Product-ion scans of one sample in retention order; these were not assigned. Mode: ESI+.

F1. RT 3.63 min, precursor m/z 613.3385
<peaks>
613.341  1000
287.053  45
</peaks>

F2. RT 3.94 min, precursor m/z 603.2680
<peaks>
415.162  1000
245.070  729
227.059  367
263.080  355
416.165  239
228.064  129
209.051  113
417.163  85
433.173  51
</peaks>

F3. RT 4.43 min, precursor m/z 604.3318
<peaks>
604.334  1000
144.077  71
133.085  65
166.091  55
177.115  53
601.829  53
</peaks>

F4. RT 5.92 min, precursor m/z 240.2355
<peaks>
240.233  1000
183.176  158
126.090  78
95.086  47
166.066  42
131.001  37
</peaks>

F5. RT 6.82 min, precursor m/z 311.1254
<peaks>
268.263  1000
269.267  116
211.203  46
</peaks>

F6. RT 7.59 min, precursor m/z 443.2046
<peaks>
443.204  1000
142.939  211
363.250  77
</peaks>

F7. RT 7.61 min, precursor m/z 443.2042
<peaks>
443.202  1000
142.940  167
363.251  85
364.251  47
</peaks>

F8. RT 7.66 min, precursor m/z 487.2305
<peaks>
487.230  1000
419.175  183
142.941  91
367.280  84
401.167  75
407.274  47
437.190  46
420.180  45
365.144  38
313.278  37
383.155  35
384.155  34
</peaks>

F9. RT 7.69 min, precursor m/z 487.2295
<peaks>
487.228  1000
419.175  218
383.159  136
437.187  128
142.939  109
401.167  109
365.143  102
420.177  89
367.280  69
384.159  63
402.175  57
407.270  55
</peaks>

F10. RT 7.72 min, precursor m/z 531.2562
<peaks>
531.256  1000
411.307  153
451.296  65
142.937  54
</peaks>

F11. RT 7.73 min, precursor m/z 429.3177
<peaks>
429.316  1000
323.312  111
324.316  111
307.259  49
427.314  41
</peaks>

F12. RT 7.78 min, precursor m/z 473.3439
<peaks>
473.345  1000
470.342  135
471.346  95
115.966  89
183.068  65
195.922  45
</peaks>

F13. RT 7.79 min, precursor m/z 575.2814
<peaks>
575.281  1000
455.329  159
495.318  50
456.336  34
</peaks>

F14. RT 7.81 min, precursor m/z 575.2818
<peaks>
575.283  1000
455.333  62
495.325  32
133.085  22
</peaks>

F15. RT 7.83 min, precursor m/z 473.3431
<peaks>
473.343  1000
115.965  109
471.347  91
470.341  55
</peaks>

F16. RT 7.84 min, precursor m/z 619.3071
<peaks>
619.307  1000
499.359  55
500.362  24
539.349  21
</peaks>

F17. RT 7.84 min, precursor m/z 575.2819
<peaks>
575.281  1000
455.334  60
193.051  32
456.337  31
</peaks>

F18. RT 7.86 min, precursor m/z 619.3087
<peaks>
619.308  1000
499.360  110
500.361  20
539.346  14
265.103  9
283.114  9
195.061  7
617.283  7
501.370  6
495.326  6
309.124  6
243.126  6
617.366  6
142.939  6
239.088  5
515.355  5
</peaks>

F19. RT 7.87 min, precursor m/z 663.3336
<peaks>
663.335  1000
543.383  48
544.384  17
563.401  16
382.376  10
</peaks>

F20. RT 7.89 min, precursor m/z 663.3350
<peaks>
663.336  1000
543.386  42
544.389  23
563.404  12
661.403  9
561.397  9
545.378  7
661.312  5
583.386  5
584.379  5
</peaks>

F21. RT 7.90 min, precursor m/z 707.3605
<peaks>
707.360  1000
607.434  49
587.407  37
606.424  20
605.421  20
705.423  17
</peaks>

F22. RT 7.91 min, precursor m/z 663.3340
<peaks>
663.334  1000
543.386  51
661.398  24
544.393  19
</peaks>

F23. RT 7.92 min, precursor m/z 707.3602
<peaks>
707.359  1000
607.430  36
606.415  32
605.429  31
587.406  24
</peaks>

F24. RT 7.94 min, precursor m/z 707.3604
<peaks>
707.361  1000
587.415  47
606.420  32
607.431  22
588.414  19
605.414  18
</peaks>

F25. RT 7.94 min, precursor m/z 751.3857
<peaks>
751.386  1000
651.449  71
649.443  50
650.459  36
</peaks>

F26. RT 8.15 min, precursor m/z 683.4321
<peaks>
683.430  1000
</peaks>

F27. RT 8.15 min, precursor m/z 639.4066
<peaks>
639.406  1000
553.312  44
</peaks>

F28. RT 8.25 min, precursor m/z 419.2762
<peaks>
419.276  1000
297.278  138
298.278  120
293.134  46
289.208  45
315.221  43
333.172  39
171.067  30
</peaks>

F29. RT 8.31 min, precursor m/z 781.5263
<peaks>
781.524  1000
</peaks>

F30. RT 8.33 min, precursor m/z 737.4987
<peaks>
737.498  1000
</peaks>

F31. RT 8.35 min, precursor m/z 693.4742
<peaks>
693.474  1000
693.203  9
</peaks>

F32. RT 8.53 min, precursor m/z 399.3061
<peaks>
399.304  1000
309.279  130
310.278  65
310.315  51
</peaks>

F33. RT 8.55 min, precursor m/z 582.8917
<peaks>
177.110  1000
333.192  688
377.217  574
331.168  559
144.078  460
166.094  452
210.117  445
133.087  399
</peaks>

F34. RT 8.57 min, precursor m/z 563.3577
<peaks>
563.358  1000
561.396  237
177.112  95
560.851  69
333.185  60
427.216  56
282.281  50
289.165  50
133.089  45
166.092  45
375.192  44
560.351  40
377.212  39
</peaks>

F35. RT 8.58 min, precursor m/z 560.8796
<peaks>
133.087  1000
377.213  703
177.113  624
144.079  585
282.282  544
221.137  494
333.191  434
166.088  370
378.215  345
</peaks>

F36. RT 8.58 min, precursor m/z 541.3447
<peaks>
541.344  1000
144.075  94
177.112  68
538.335  56
538.850  47
178.116  34
166.091  33
421.239  31
</peaks>

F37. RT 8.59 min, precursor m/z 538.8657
<peaks>
133.085  1000
177.114  1000
144.077  689
333.192  561
221.141  475
377.212  457
166.095  441
340.321  359
419.231  339
188.102  304
210.113  279
124.079  277
</peaks>

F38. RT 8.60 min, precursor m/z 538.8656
<peaks>
133.086  1000
144.076  943
333.189  577
188.104  494
177.111  484
289.165  381
102.069  364
166.088  346
340.323  332
221.138  269
377.210  253
283.262  231
378.220  225
</peaks>

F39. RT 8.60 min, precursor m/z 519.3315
<peaks>
519.330  1000
517.368  157
144.077  84
133.085  71
333.188  69
516.821  54
166.091  51
131.069  38
516.316  36
359.207  32
289.161  31
188.101  31
419.225  30
177.114  29
</peaks>

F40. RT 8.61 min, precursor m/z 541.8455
<peaks>
541.845  1000
144.081  143
340.319  128
177.114  118
329.209  109
123.113  89
333.187  87
</peaks>

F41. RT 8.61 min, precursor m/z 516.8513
<peaks>
177.113  1000
133.087  844
144.079  830
333.191  485
377.213  473
166.090  428
287.140  414
421.237  409
265.165  385
221.142  376
419.220  310
385.251  293
514.355  286
290.163  274
</peaks>

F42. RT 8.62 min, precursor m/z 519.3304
<peaks>
519.330  1000
517.369  72
144.076  64
133.086  53
282.280  49
333.190  40
289.165  40
516.817  32
377.201  26
413.283  25
331.173  24
334.195  23
162.988  21
359.205  20
</peaks>

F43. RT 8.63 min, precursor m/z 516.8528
<peaks>
144.077  1000
133.087  857
333.186  783
377.209  589
177.112  570
178.114  430
221.137  411
290.160  374
289.161  369
188.108  342
331.172  308
481.257  305
282.284  294
166.093  286
</peaks>

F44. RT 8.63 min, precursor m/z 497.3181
<peaks>
497.316  1000
133.087  116
177.112  72
333.186  65
166.089  59
377.215  58
144.078  54
494.310  46
494.813  45
210.116  39
419.220  35
188.098  28
378.217  25
</peaks>

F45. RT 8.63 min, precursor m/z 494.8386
<peaks>
133.087  1000
177.113  710
333.190  612
166.091  387
377.214  382
144.076  371
421.244  332
375.191  244
289.160  238
378.222  225
</peaks>

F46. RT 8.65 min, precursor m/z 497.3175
<peaks>
497.317  1000
177.113  66
133.088  53
495.337  43
144.079  37
166.091  34
333.188  34
134.087  33
481.251  30
377.214  30
494.316  30
494.808  30
</peaks>

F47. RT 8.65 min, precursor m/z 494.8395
<peaks>
133.086  1000
177.111  884
144.076  523
289.162  484
377.216  442
481.261  340
282.278  327
166.086  288
333.191  246
334.198  240
188.100  229
331.165  216
124.079  200
221.139  198
</peaks>

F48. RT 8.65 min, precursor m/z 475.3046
<peaks>
475.303  1000
473.343  160
282.280  88
333.186  70
144.079  69
472.794  60
177.113  55
133.086  51
311.286  49
289.164  43
283.280  39
419.232  36
472.246  35
472.292  35
166.090  33
</peaks>

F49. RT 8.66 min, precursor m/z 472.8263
<peaks>
471.234  1000
133.087  348
177.114  147
333.184  130
142.941  120
144.078  117
385.252  99
282.281  89
166.093  82
377.215  80
221.141  79
437.235  62
311.297  62
419.226  59
375.203  58
199.087  57
188.105  54
</peaks>

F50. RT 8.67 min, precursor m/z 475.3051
<peaks>
475.304  1000
282.278  114
144.077  95
473.342  81
333.187  78
283.282  59
473.232  59
311.295  58
133.087  57
177.114  57
472.799  47
375.203  46
377.208  42
166.088  35
472.300  33
</peaks>

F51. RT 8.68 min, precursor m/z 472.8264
<peaks>
471.234  1000
142.940  258
133.087  247
177.111  180
144.077  138
311.291  118
289.168  113
377.210  107
333.189  102
450.284  78
391.282  75
166.090  69
463.243  69
419.228  60
282.277  60
393.211  55
</peaks>

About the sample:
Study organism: Homo sapiens
MS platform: maXis
Health: no asthma
Material: child mattress dust
Project: Mattress Dust
Keywords: asthma
